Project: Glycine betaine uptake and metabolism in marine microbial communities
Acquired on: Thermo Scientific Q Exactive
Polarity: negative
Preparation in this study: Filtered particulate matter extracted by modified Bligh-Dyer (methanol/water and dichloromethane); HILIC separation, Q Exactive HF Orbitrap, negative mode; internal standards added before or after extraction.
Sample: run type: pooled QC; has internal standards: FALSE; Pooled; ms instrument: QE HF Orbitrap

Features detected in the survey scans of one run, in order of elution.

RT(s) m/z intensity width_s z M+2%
516 129.0911 9.4e4 6 - -
518 162.0665 1.8e5 10 - -
519 61.0275 2.5e5 11 - -
520 171.8307 4.9e5 26 - -
520 119.9459 1.6e5 6 - -
520 187.0621 7.2e4 6 - -
521 137.8909 1.2e5 8 - -
522 173.8282 2.1e5 15 - -
522 61.9985 2.1e5 10 - -
522 111.0553 1.6e5 8 - -
522 172.8297 1.3e5 24 - -
522 110.0349 1.1e5 14 - -
523 184.9267 1.3e5 14 - -
524 60.9669 2.9e5 16 - -
524 168.8355 1.8e5 18 - -
525 170.8326 2.9e5 20 - -
525 135.8938 2.6e5 36 - -
526 153.0387 4.8e5 16 - -
526 150.0412 1.8e5 13 - -
526 164.0345 1.3e5 19 - -
526 180.8590 1.3e5 41 - -
526 132.8993 1.3e5 14 - -
527 182.9295 1.9e5 13 - -
529 129.0912 8.8e4 25 - -
529 117.0183 8.3e4 12 - -
530 201.1129 1.4e5 8 - -
530 146.0237 9.5e4 17 - -
531 197.8075 3.1e5 5 - -
531 61.0091 1.5e5 12 - -
531 168.9158 9.2e4 32 - -
532 136.8621 2.8e5 57 - -
532 164.8386 2.0e5 12 - -
532 188.8790 1.6e5 3 - -
532 152.8828 1.5e5 32 - -
532 150.8858 1.5e5 27 - -
532 174.8605 9.4e4 7 - -
533 257.9394 1.9e5 18 - -
533 214.9448 1.3e5 16 - -
533 226.8091 1.1e5 9 - -
533 246.8067 1.1e5 17 - -
533 224.8119 8.7e4 14 - -
533 111.0553 8.3e4 7 - -
534 151.0253 2.7e5 27 - -
534 61.0037 2.6e5 25 - -
534 60.9774 1.2e5 9 - -
535 159.9046 2.6e5 27 - -
535 206.8456 9.9e4 8 - -
535 210.8420 8.5e4 9 - -
535 199.1700 7.3e4 40 - -
536 110.9249 5.2e5 35 - -
536 145.0510 5.0e5 11 - -
536 60.9667 4.0e5 12 - -
536 131.0353 3.7e5 5 - -
536 61.0166 3.6e5 9 - -
536 147.0667 1.9e5 11 - -
536 65.0134 1.5e5 9 - -
536 110.0349 1.4e5 11 - -
536 150.0664 1.4e5 9 - -
536 173.0823 1.3e5 11 - -
536 188.8474 1.2e5 17 - -
536 158.9082 1.2e5 19 - -
536 124.0506 1.1e5 11 - -
536 138.0187 1.1e5 28 - -
536 170.9130 6.9e4 4 - -
537 212.9478 2.2e5 11 - -
537 137.8910 9.7e4 12 - -
537 96.0080 7.8e4 22 - -
538 190.8444 8.6e4 6 - -
538 208.0612 8.1e4 9 - -
539 208.9343 1.6e5 34 - -
540 214.0811 1.9e5 5 - -
540 78.9176 8.9e4 17 - -
541 156.9968 9.4e4 11 - -
541 248.9248 8.1e4 8 - -
541 248.8038 8.3e4 18 - -
541 137.9396 6.5e4 7 - -
543 131.0355 4.4e5 4 - -
543 157.0511 3.6e5 6 - -
543 121.0509 3.4e5 5 - -
543 171.0669 3.1e5 4 - -
543 133.0510 2.8e5 9 - -
543 120.0557 2.8e5 9 - -
543 105.0447 2.7e5 9 - -
543 118.0400 2.6e5 17 - -
543 96.9210 2.4e5 45 - -
544 264.7813 1.1e5 24 - -
545 112.9982 1.9e5 56 - -
545 112.9845 1.3e5 50 - -
545 268.8013 1.1e5 27 - -
545 74.9607 9.9e4 23 - -
545 202.8280 9.1e4 24 - -
546 284.2680 1.1e5 12 - -
547 152.9950 2.2e5 10 - -
547 177.8594 8.5e4 23 - -
547 117.0182 6.5e4 8 - -
548 65.0133 3.7e5 9 - -
548 134.0351 2.9e5 9 - -
548 68.0130 2.4e5 22 - -
548 246.0573 2.3e5 37 - -
548 107.0240 1.7e5 18 - -
548 124.0506 1.6e5 11 - -
548 175.0616 1.2e5 11 - -
548 262.7842 1.2e5 36 - -
548 72.9919 1.2e5 15 - -
548 186.8822 8.8e4 11 - -
548 63.9995 8.7e4 6 - -
548 270.7983 8.0e4 14 - -
549 92.0494 1.1e5 9 - -
549 141.0005 8.0e4 13 - -
549 138.8592 4.7e4 18 - -
553 145.0510 5.1e5 6 - -
553 123.0553 1.2e5 8 - -
553 189.0775 6.5e4 11 - -
554 129.0547 7.2e4 10 - -
554 89.0232 6.9e4 20 - -
554 137.8909 5.6e4 16 - -
555 148.8629 2.9e5 35 - -
556 188.0924 1.1e5 18 - -
558 208.9025 6.6e4 9 - -
559 94.9559 9.3e4 42 - -
559 346.8720 6.2e4 8 - -
559 136.8799 6.2e4 24 - -
560 126.9026 2.0e5 33 - -
561 61.0042 9.4e4 7 - -
561 137.9396 6.8e4 11 - -
562 248.0536 1.2e5 34 - -
562 127.0754 9.3e4 11 - -
562 87.9715 8.5e4 8 - -
562 125.0346 6.1e4 16 - -
562 129.0911 5.8e4 7 - -
563 70.9448 5.1e5 17 - -
563 142.9720 1.0e5 14 - -
564 72.9419 4.7e5 20 - -
564 74.9390 1.0e5 18 - -
564 208.0614 5.7e4 7 - -
565 111.9258 7.9e4 36 - -
565 72.9919 7.7e4 8 - -
565 193.9787 7.0e4 13 - -
565 107.0371 5.0e4 10 - -
567 202.8279 9.0e4 7 - -
567 110.0348 8.0e4 9 - -
567 198.0781 6.9e4 12 - -
567 99.9690 5.4e4 11 - -
568 68.0130 1.6e5 4 - -
568 122.0349 1.4e5 7 - -
568 124.0506 1.2e5 8 - -
568 107.0240 1.1e5 7 - -
568 264.7814 8.9e4 7 - -
568 179.0345 4.1e4 5 - -
569 114.9192 1.3e5 43 - -
569 204.8250 1.2e5 9 - -
569 190.8765 7.2e4 4 - -
570 246.8067 6.1e4 4 - -
571 112.9220 4.9e5 44 - -
571 118.0400 2.6e5 10 - -
571 159.9047 2.4e5 8 - -
571 108.9363 1.3e5 46 - -
571 60.9784 1.2e5 19 - -
571 224.8121 1.2e5 4 - -
571 113.9229 1.0e5 13 - -
571 168.9159 9.4e4 7 - -
571 74.9607 8.9e4 20 - -
571 175.0618 7.3e4 9 - -
571 177.8594 6.9e4 11 - -
572 126.9026 1.8e5 7 - -
573 164.8389 4.2e5 4 - -
573 162.8418 3.1e5 5 - -
573 92.9588 2.5e5 46 - -
574 171.8308 4.5e5 6 - -
574 60.9666 2.8e5 7 - -
574 170.8326 2.8e5 7 - -
574 168.8356 1.8e5 8 - -
574 172.8297 1.8e5 4 - -
574 129.0911 1.3e5 9 - -
574 109.0396 5.1e5 13 - -
574 60.9785 1.8e5 19 - -
574 173.8282 1.4e5 7 - -
575 348.8698 1.4e5 19 - -
575 88.0028 1.4e5 29 - -
575 284.2681 1.0e5 13 - -
576 244.0827 2.9e5 15 - -
576 187.0969 2.6e5 15 - -
576 143.1068 2.2e5 39 - -
577 61.0269 2.3e5 12 - -
577 228.0080 1.9e5 28 - -
577 114.0550 1.5e5 14 - -
577 256.2363 1.0e5 19 - -
578 61.0041 2.0e5 9 - -
578 87.0076 1.6e5 62 - -
579 60.9736 1.4e5 9 - -
579 121.0989 1.0e5 9 - -
580 117.0183 9.3e4 26 - -
581 140.9647 3.6e5 24 - -
581 61.0270 3.2e5 20 - -
581 60.9570 2.5e5 7 - -
581 61.0088 1.5e5 16 - -
582 65.0134 2.8e5 11 - -
582 111.0553 1.9e5 13 - -
582 78.9176 1.4e5 9 - -
582 272.9244 1.3e5 29 - -
